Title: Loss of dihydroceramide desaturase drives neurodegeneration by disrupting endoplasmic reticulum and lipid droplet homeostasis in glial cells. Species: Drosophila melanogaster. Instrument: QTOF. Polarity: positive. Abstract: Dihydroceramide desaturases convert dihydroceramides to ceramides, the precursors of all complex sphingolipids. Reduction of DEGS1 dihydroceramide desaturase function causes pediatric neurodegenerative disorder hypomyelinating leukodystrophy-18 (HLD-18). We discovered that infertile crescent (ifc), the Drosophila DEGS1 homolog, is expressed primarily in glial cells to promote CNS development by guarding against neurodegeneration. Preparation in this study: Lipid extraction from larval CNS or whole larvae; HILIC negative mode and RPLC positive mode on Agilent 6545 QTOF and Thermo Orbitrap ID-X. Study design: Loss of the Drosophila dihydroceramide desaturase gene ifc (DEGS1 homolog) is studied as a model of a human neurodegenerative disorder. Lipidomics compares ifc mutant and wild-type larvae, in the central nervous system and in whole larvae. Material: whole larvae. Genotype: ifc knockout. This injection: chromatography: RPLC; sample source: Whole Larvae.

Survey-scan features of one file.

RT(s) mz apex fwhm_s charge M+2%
89 173.078 6.6e3 7 1 -
89 195.122 5.3e3 8 - -
89 399.140 4.0e3 5 - -
89 151.096 3.9e3 7 - -
89 202.106 2.5e3 4 - -
89 373.068 2.3e3 19 - -
89 245.095 2.1e3 7 - -
89 311.162 2.0e3 7 - -
89 267.079 1.6e3 9 - -
89 80.049 1.6e3 8 - -
89 305.062 1.3e3 5 - -
89 172.151 1.3e3 10 - -
90 100.021 5.8e3 7 - -
90 111.055 4.4e3 22 - -
90 298.099 2.4e3 8 - -
90 105.000 1.5e3 9 - -
90 277.103 1.4e3 6 - -
90 244.164 1.3e3 6 - -
90 401.144 2.2e3 3 - -
91 171.149 9.0e3 13 - -
91 81.044 6.0e3 14 - -
91 174.156 2.4e3 4 - -
91 131.091 3.2e3 5 - -
91 216.041 1.8e3 6 - -
91 147.041 1.6e3 6 - -
91 215.674 1.5e3 18 - -
91 159.160 1.5e3 6 - -
91 192.074 1.4e3 3 - -
92 309.166 7.9e3 11 - -
92 133.099 6.3e3 7 1 -
92 246.180 2.1e3 7 - -
92 139.055 1.9e3 4 - -
92 428.036 1.9e3 16 - -
92 94.042 1.8e3 13 - -
92 217.105 4.2e3 5 - -
92 399.145 4.0e3 7 - -
92 526.362 3.3e3 5 2 -
92 599.390 2.7e3 3 - -
92 177.124 2.2e3 13 - -
92 86.060 2.0e3 8 - -
